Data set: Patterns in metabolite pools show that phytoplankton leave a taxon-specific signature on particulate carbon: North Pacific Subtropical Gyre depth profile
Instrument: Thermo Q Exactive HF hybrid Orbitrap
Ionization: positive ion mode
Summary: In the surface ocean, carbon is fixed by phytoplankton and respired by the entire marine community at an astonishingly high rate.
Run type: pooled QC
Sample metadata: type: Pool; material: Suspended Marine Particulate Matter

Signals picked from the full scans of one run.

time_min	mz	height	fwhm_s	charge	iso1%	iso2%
0.63	178.997	3.1e5	2	-	-	-
0.63	299.931	2.6e5	2	-	-	-
0.70	604.573	3.3e5	1	-	-	-
0.70	468.658	3.3e5	1	-	-	-
0.70	176.868	3.2e5	1	-	-	-
0.70	486.659	3.1e5	1	-	-	-
0.70	528.614	3.0e5	1	-	-	-
0.70	524.620	2.9e5	1	-	-	-
0.70	666.526	2.9e5	1	-	-	-
0.70	664.529	2.9e5	1	-	-	-
0.70	161.014	2.9e5	1	-	-	-
0.70	412.697	2.8e5	1	-	-	-
0.70	466.661	2.7e5	1	-	-	-
0.70	436.688	2.3e5	1	-	-	-
0.70	610.564	2.2e5	1	-	-	-
0.70	782.443	2.2e5	1	-	-	-
0.70	552.606	2.1e5	1	-	-	-
0.70	780.446	2.1e5	1	-	-	-
0.70	406.705	1.7e5	1	-	-	-
0.70	544.617	1.6e5	1	-	-	-
0.71	270.798	3.2e5	1	-	-	-
0.71	200.877	3.2e5	2	-	-	-
0.71	444.738	3.0e5	2	-	-	-
0.71	602.636	2.9e5	1	-	-	-
0.71	422.725	2.9e5	1	-	-	-
0.71	174.871	2.8e5	1	-	-	-
0.71	318.792	2.7e5	1	-	-	-
0.71	246.852	2.6e5	1	-	-	-
0.71	183.945	2.5e5	4	-	-	-
0.71	316.795	2.4e5	1	-	-	-
0.71	244.958	2.3e5	1	-	-	-
0.71	124.898	2.3e5	2	-	-	-
0.71	290.848	2.3e5	1	-	-	-
0.71	157.939	2.1e5	1	-	-	-
0.71	246.955	2.0e5	1	-	-	-
0.71	271.919	2.0e5	5	-	-	-
0.71	348.807	1.9e5	1	-	-	-
0.71	212.839	1.9e5	1	-	-	-
0.71	167.967	1.9e5	3	-	-	-
0.71	313.051	1.9e5	4	-	-	-
0.71	214.836	1.8e5	1	-	-	-
0.71	288.851	1.8e5	1	-	-	-
0.71	306.808	1.7e5	1	-	-	-
0.71	142.052	1.5e5	11	-	-	-
0.71	142.901	1.5e5	1	-	-	-
0.71	270.862	3.1e5	3	-	-	-
0.71	386.779	3.0e5	1	-	-	-
0.71	566.733	2.9e5	1	-	-	-
0.71	277.098	2.8e5	3	-	-	-
0.71	282.824	2.8e5	1	-	-	-
0.71	642.692	2.7e5	2	-	-	-
0.71	562.738	2.6e5	1	-	-	-
0.71	280.827	2.4e5	1	-	-	-
0.71	298.880	2.3e5	3	-	-	-
0.71	194.928	2.3e5	2	-	-	-
0.71	274.126	2.2e5	2	-	-	-
0.71	350.811	2.2e5	1	-	-	-
0.71	126.896	2.2e5	1	-	-	-
0.71	202.874	2.1e5	2	-	-	-
0.71	193.131	2.0e5	3	-	-	-
0.71	281.948	1.9e5	3	-	-	-
0.71	300.877	1.9e5	3	-	-	-
0.71	454.767	1.8e5	2	-	-	-
0.71	192.024	1.7e5	4	-	-	-
0.71	118.035	1.6e5	11	-	-	-
0.71	273.916	1.6e5	5	-	-	-
0.71	214.007	1.6e5	3	-	-	-
0.71	452.769	1.5e5	2	-	-	-
0.71	142.918	1.4e5	4	-	-	-
0.71	271.965	1.3e5	3	-	-	-
0.72	210.906	3.3e5	3	-	-	-
0.72	572.767	3.1e5	2	-	-	-
0.72	508.774	3.0e5	2	-	-	-
0.72	394.811	3.0e5	2	-	-	-
0.72	450.815	3.0e5	2	-	-	-
0.72	652.720	2.8e5	1	-	-	-
0.72	540.797	2.8e5	1	-	-	-
0.72	700.710	2.7e5	1	-	-	-
0.72	396.808	2.6e5	2	-	-	-
0.72	346.863	2.6e5	1	-	-	-
0.72	780.664	2.3e5	1	-	-	-
0.72	416.802	2.3e5	2	-	-	-
0.72	358.843	2.2e5	1	-	-	-
0.72	576.761	2.0e5	1	-	-	-
0.72	666.743	2.0e5	1	-	-	-
0.72	173.079	1.9e5	3	-	-	-
0.72	720.708	1.8e5	1	-	-	-
0.72	520.756	1.3e5	1	-	-	-
0.72	702.707	1.3e5	1	-	-	-
0.72	239.162	1.2e5	3	-	-	-
0.72	252.046	1.1e5	2	-	-	-
0.72	582.796	3.1e5	2	-	-	-
0.72	584.793	3.0e5	2	-	-	-
0.72	526.834	3.0e5	1	-	-	-
0.72	642.752	2.8e5	1	-	-	-
0.72	286.907	2.6e5	2	-	-	-
0.72	164.128	2.5e5	2	-	-	-
0.72	426.831	2.4e5	1	-	-	-
0.72	406.837	2.2e5	2	-	-	-
0.72	640.755	2.1e5	1	-	-	-
0.72	414.851	2.1e5	1	-	-	-
0.72	518.802	2.0e5	1	-	-	-
0.72	462.798	2.0e5	2	-	-	-
0.72	193.974	2.0e5	2	-	-	-
0.72	464.795	1.8e5	2	-	-	-
0.72	165.064	1.8e5	1	-	-	-
0.72	530.785	1.6e5	1	-	-	-
0.72	212.903	1.1e5	2	-	-	-
0.73	356.910	2.8e5	1	-	-	-
0.73	308.909	2.8e5	2	-	-	-
0.73	152.947	2.7e5	2	-	-	-
0.73	334.915	2.3e5	2	-	-	-
0.73	143.049	2.1e5	10	-	-	-
0.73	318.938	2.1e5	2	-	-	-
0.73	232.908	2.0e5	2	-	-	-
0.73	376.896	1.7e5	2	-	-	-
0.73	134.019	1.6e5	1	-	-	-
0.73	290.867	1.6e5	3	-	-	-
0.73	156.949	1.6e5	2	-	-	-
0.73	358.854	1.4e5	1	-	-	-
0.73	300.895	1.4e5	1	-	-	-
0.73	170.068	1.3e5	1	-	-	-
0.73	239.967	2.7e5	2	-	-	-
0.73	324.886	2.2e5	2	-	-	-
0.73	297.926	1.7e5	1	-	-	-
0.73	382.845	1.6e5	2	-	-	-
0.73	257.977	1.6e5	2	-	-	-
0.73	280.993	1.6e5	2	-	-	-
0.73	102.971	1.3e5	9	-	-	-
0.73	243.997	8.8e4	2	-	-	-
0.74	269.106	2.2e5	3	-	-	-
0.74	270.965	1.9e5	7	-	-	-
0.74	160.036	1.7e5	2	-	-	-
0.74	148.097	1.6e5	4	-	-	-
0.74	211.080	1.4e5	3	-	-	-
0.74	174.113	1.4e5	4	-	-	-
0.74	267.095	1.3e5	2	-	-	-
0.74	186.113	1.1e5	8	-	-	-
0.74	119.084	1.0e5	2	-	-	-
0.74	346.889	9.8e4	2	-	-	-
0.74	90.526	8.2e4	6	-	-	-
0.74	145.061	2.5e5	2	-	-	-
0.74	209.084	2.4e5	2	-	-	-
0.74	291.069	2.3e5	3	-	-	-
0.74	134.081	2.0e5	3	-	-	-
0.74	121.032	1.7e5	2	-	-	-
0.74	247.949	1.6e5	7	-	-	-
0.74	358.776	1.4e5	3	-	-	-
0.74	191.074	1.3e5	2	-	-	-
0.74	229.938	1.2e5	5	-	-	-
0.74	290.848	1.2e5	4	-	-	-
0.74	323.091	1.2e5	30	-	-	-
0.74	173.092	1.1e5	3	-	-	-
0.74	306.826	1.1e5	3	-	-	-
0.74	318.792	1.1e5	3	-	-	-
0.74	376.751	9.5e4	2	-	-	-
0.74	153.040	9.3e4	9	-	-	-
0.74	287.897	9.3e4	4	-	-	-
0.74	304.829	9.1e4	4	-	-	-
0.74	149.063	8.9e4	2	-	-	-
0.75	222.879	2.9e5	8	-	-	-
0.75	258.981	2.9e5	2	-	-	-
0.75	316.777	2.0e5	3	-	-	-
0.75	374.736	1.8e5	3	-	-	-
0.75	278.901	1.6e5	4	-	-	-
0.75	316.939	1.3e5	1	-	-	-
0.75	282.835	1.1e5	5	-	-	-
0.75	418.732	1.1e5	3	-	-	-
0.75	420.729	9.7e4	3	-	-	-
0.75	272.962	9.0e4	5	-	-	-
0.75	476.690	8.3e4	2	-	-	-
0.75	185.092	8.1e4	4	-	-	-
0.75	282.991	8.1e4	1	-	-	-
0.75	139.143	7.3e4	2	-	-	-
0.75	231.935	5.5e4	4	-	-	-
0.75	289.140	3.1e5	5	-	-	-
0.75	231.971	2.4e5	8	-	-	-
0.75	372.739	2.4e5	3	-	-	-
0.75	158.081	1.8e5	3	-	-	-
0.75	312.783	1.8e5	3	-	-	-
0.75	430.697	1.7e5	3	-	-	-
0.75	432.694	1.7e5	3	-	-	-
0.75	250.804	1.7e5	4	-	-	-
0.75	130.087	1.6e5	4	-	-	-
0.75	233.968	1.3e5	8	-	-	-
0.75	251.940	1.3e5	8	-	-	-
0.75	408.703	1.3e5	4	-	-	-
0.75	370.741	1.1e5	3	-	-	-
0.75	215.089	1.1e5	2	-	-	-
0.75	340.794	1.0e5	5	-	-	-
0.75	336.860	1.0e5	5	-	-	-
0.75	190.848	9.9e4	5	-	-	-
0.75	173.916	9.9e4	5	-	-	-
0.75	338.797	9.8e4	5	-	-	-
0.75	488.656	9.2e4	3	-	-	-
0.75	249.946	8.7e4	4	-	-	-
0.75	412.697	8.0e4	4	-	-	-
0.75	368.719	7.5e4	4	-	-	-
0.75	528.615	6.2e4	1	-	-	-
0.75	524.620	6.2e4	2	-	-	-
0.75	277.868	6.1e4	3	-	-	-
0.75	194.879	5.8e4	5	-	-	-
0.75	416.734	5.5e4	1	-	-	-
0.75	426.678	5.4e4	3	-	-	-
0.76	292.785	2.9e5	5	-	-	-
0.76	350.744	2.4e5	4	-	-	-
0.76	269.125	2.4e5	2	-	-	-
0.76	294.782	2.1e5	5	-	-	-
0.76	333.130	1.4e5	2	-	-	-
0.76	308.763	1.4e5	5	-	-	-
0.76	228.924	1.3e5	9	-	-	-
0.76	120.066	1.3e5	5	-	-	-
0.76	135.066	1.3e5	2	-	-	-
0.76	236.824	1.2e5	5	-	-	-
0.76	410.700	1.1e5	4	-	-	-
0.76	366.722	1.1e5	2	-	-	-
0.76	490.653	1.0e5	2	-	-	-
0.76	468.659	9.4e4	3	-	-	-
0.76	237.920	9.3e4	5	-	-	-
0.76	434.692	9.0e4	2	-	-	-
0.76	296.780	8.5e4	4	-	-	-
0.76	428.700	8.3e4	4	-	-	-
0.76	162.076	8.0e4	2	-	-	-
0.76	217.894	7.9e4	4	-	-	-
0.76	252.801	7.7e4	3	-	-	-
0.76	398.753	6.6e4	4	-	-	-
0.76	192.881	5.7e4	4	-	-	-
0.76	233.872	5.5e4	5	-	-	-
0.76	354.756	5.0e4	2	-	-	-
0.77	206.139	3.0e5	2	-	-	-
0.77	352.741	2.2e5	4	-	-	-
0.77	234.827	2.1e5	5	-	-	-
0.77	280.838	1.8e5	5	-	-	-
0.77	232.830	1.7e5	4	-	-	-
0.77	290.788	1.7e5	5	-	-	-
0.77	120.102	1.4e5	2	-	-	-
0.77	348.747	1.2e5	5	-	-	-
0.77	174.871	1.2e5	5	-	-	-
0.77	187.108	1.2e5	3	-	-	-
0.77	176.868	1.2e5	5	-	-	-
0.77	268.872	1.1e5	6	-	-	-
0.77	248.807	1.1e5	4	-	-	-
0.77	224.876	1.1e5	5	-	-	-
0.77	354.738	1.1e5	4	-	-	-
0.77	310.760	1.0e5	4	-	-	-
0.77	192.846	9.7e4	5	-	-	-
0.77	187.060	9.5e4	1	-	-	-
0.77	160.018	8.9e4	6	-	-	-
0.77	221.942	8.4e4	5	-	-	-
0.77	239.917	8.1e4	5	-	-	-
0.77	120.988	7.7e4	3	-	-	-
0.77	338.778	7.4e4	4	-	-	-
0.77	275.853	7.3e4	5	-	-	-
0.77	198.965	7.2e4	7	-	-	-
0.77	284.850	7.2e4	2	-	-	-
0.77	226.891	7.2e4	6	-	-	-
0.77	466.662	7.0e4	3	-	-	-
0.77	215.897	6.8e4	5	-	-	-
0.77	161.129	6.7e4	2	-	-	-
0.77	185.041	6.6e4	4	-	-	-
0.77	200.962	6.1e4	7	-	-	-
0.77	279.865	6.0e4	4	-	-	-
0.77	270.869	5.9e4	5	-	-	-
0.77	492.650	5.9e4	1	-	-	-
0.77	180.895	5.7e4	8	-	-	-
0.77	180.002	5.6e4	2	-	-	-
0.77	188.128	5.5e4	2	-	-	-
0.77	273.856	5.4e4	5	-	-	-
0.77	154.036	5.2e4	6	-	-	-
0.77	161.063	3.2e5	2	-	-	-
0.77	244.958	3.0e5	5	-	-	-
0.77	246.956	2.6e5	6	1	26	33
0.77	145.097	1.5e5	4	-	-	-
0.77	135.003	1.4e5	1	-	-	-
0.77	213.124	1.3e5	3	-	-	-
0.77	157.939	1.1e5	6	-	-	-
0.77	213.036	9.0e4	2	-	-	-
0.77	306.766	8.8e4	4	-	-	-
0.77	296.047	8.2e4	3	-	-	-
0.77	247.129	7.2e4	2	-	-	-
0.77	144.005	6.4e4	6	-	-	-
0.77	207.069	6.4e4	1	-	-	-
0.77	232.972	5.8e4	5	-	-	-
0.77	116.107	5.7e4	7	-	-	-
0.78	174.014	3.2e5	1	-	-	-
0.78	133.097	2.6e5	4	-	-	-
0.78	239.052	1.9e5	1	-	-	-
0.78	94.066	1.7e5	7	-	-	-
0.78	147.113	1.7e5	3	-	-	-
0.78	131.118	1.4e5	3	-	-	-
0.78	143.118	1.4e5	3	-	-	-
0.78	182.067	1.4e5	5	-	-	-
0.78	98.061	1.2e5	4	-	-	-
0.78	223.064	1.1e5	5	-	-	-
0.78	191.054	9.6e4	1	-	-	-
0.78	101.108	9.1e4	3	-	-	-
0.78	144.014	7.9e4	4	-	-	-
0.78	123.092	6.0e4	4	-	-	-
0.78	142.035	5.9e4	5	-	-	-
0.78	313.911	4.8e4	7	-	-	-
0.78	113.108	2.8e5	3	-	-	-
0.78	127.087	2.4e5	7	-	-	-
0.78	102.022	2.2e5	11	-	-	-
0.78	148.043	2.1e5	2	-	-	-
0.78	166.054	2.0e5	2	-	-	-
0.78	130.134	1.8e5	2	-	-	-
0.78	100.087	1.8e5	7	-	-	-
0.78	273.095	1.7e5	4	-	-	-
0.78	260.936	1.7e5	5	-	-	-
0.78	218.139	1.7e5	2	-	-	-
0.78	156.113	1.7e5	4	-	-	-
0.78	158.129	1.3e5	3	-	-	-
0.78	100.113	1.1e5	2	-	-	-
0.78	176.033	1.1e5	3	-	-	-
0.78	128.082	1.0e5	4	-	-	-
0.78	255.988	1.0e5	6	-	-	-
0.78	186.061	1.0e5	3	-	-	-
0.78	154.098	9.6e4	5	-	-	-
0.78	140.118	9.5e4	4	-	-	-
0.78	142.134	8.1e4	3	-	-	-
0.78	96.081	8.1e4	7	-	-	-
0.78	167.074	7.9e4	2	-	-	-
0.78	223.940	7.1e4	5	-	-	-
0.78	170.129	6.2e4	4	-	-	-
0.78	149.092	6.0e4	4	-	-	-
0.78	114.103	4.7e4	2	-	-	-
0.78	186.028	4.3e4	1	-	-	-
0.79	298.097	2.9e5	2	-	-	-
0.79	136.001	2.3e5	6	-	-	-
0.79	399.145	2.2e5	2	-	-	-
0.79	226.550	1.9e5	1	-	-	-
0.79	303.155	1.5e5	2	-	-	-
0.79	262.933	1.4e5	5	-	-	-
0.79	145.108	1.2e5	2	-	-	-
0.79	145.035	1.2e5	3	-	-	-
0.79	138.103	1.2e5	7	-	-	-
0.79	137.998	1.0e5	5	-	-	-
0.79	127.073	9.9e4	2	-	-	-
0.79	156.984	8.7e4	4	-	-	-
0.79	234.539	8.1e4	1	-	-	-
0.79	152.118	7.6e4	6	-	-	-
0.79	139.087	7.1e4	4	-	-	-
0.79	168.113	5.2e4	6	-	-	-
0.79	136.087	5.0e4	5	-	-	-
0.79	115.958	4.2e4	2	-	-	-
0.79	392.035	3.0e5	2	-	-	-
0.79	229.043	2.5e5	1	-	-	-
0.79	208.530	2.3e5	1	-	-	-
0.79	141.047	2.3e5	1	-	-	-
0.79	136.062	2.2e5	2	-	-	-
0.79	142.007	2.1e5	5	-	-	-
0.79	129.052	1.9e5	5	-	-	-
0.79	99.980	1.7e5	5	-	-	-
0.79	206.037	1.7e5	1	-	-	-
0.79	216.518	1.5e5	1	-	-	-
0.79	237.032	1.3e5	1	-	-	-
0.79	454.979	1.2e5	2	-	-	-
0.79	244.093	1.2e5	2	-	-	-
0.79	217.535	1.2e5	1	-	-	-
0.79	112.087	1.1e5	7	-	-	-
0.79	266.075	9.5e4	2	-	-	-
0.79	214.026	9.0e4	1	-	-	-
0.79	449.994	8.6e4	1	-	-	-
0.79	126.067	7.9e4	3	-	-	-
0.79	443.013	7.7e4	1	-	-	-
0.79	175.913	7.4e4	5	-	-	-
0.79	421.031	6.9e4	1	-	-	-
0.79	145.001	6.6e4	5	-	-	-
0.79	208.653	6.1e4	5	-	-	-
0.79	180.062	6.0e4	7	-	-	-
0.79	438.028	5.9e4	1	-	-	-
0.79	165.070	5.5e4	5	-	-	-
0.80	166.086	1.7e5	2	-	-	-
0.80	146.093	8.4e4	3	-	-	-
0.80	219.134	7.7e4	3	-	-	-
0.80	157.046	5.5e4	8	-	-	-
0.80	341.994	5.5e4	1	-	-	-
0.80	180.575	5.4e4	2	-	-	-
0.80	188.062	1.3e5	10	-	-	-
0.80	144.113	1.3e5	7	-	-	-
0.80	171.993	8.1e4	8	-	-	-
0.80	339.997	5.0e4	2	-	-	-
0.80	166.046	4.7e4	7	-	-	-
0.80	290.867	3.9e4	5	-	-	-
0.81	141.066	3.2e5	4	-	-	-
0.81	169.978	4.7e4	4	-	-	-
0.81	111.012	4.2e4	18	-	-	-
0.81	284.850	4.0e4	3	-	-	-
0.81	130.024	3.8e4	15	-	-	-
0.81	166.916	3.8e4	5	-	-	-
0.82	189.076	7.0e4	1	-	-	-
0.82	199.988	5.0e4	4	-	-	-
0.82	268.104	4.4e4	2	-	-	-
0.82	96.045	1.5e5	2	-	-	-
0.82	193.090	1.2e5	2	-	-	-
0.82	180.575	7.1e4	3	-	-	-
0.82	129.988	4.4e4	4	-	-	-
0.82	316.978	3.8e4	5	-	-	-
0.82	218.975	3.5e4	5	-	-	-
0.83	187.058	1.4e5	2	-	-	-
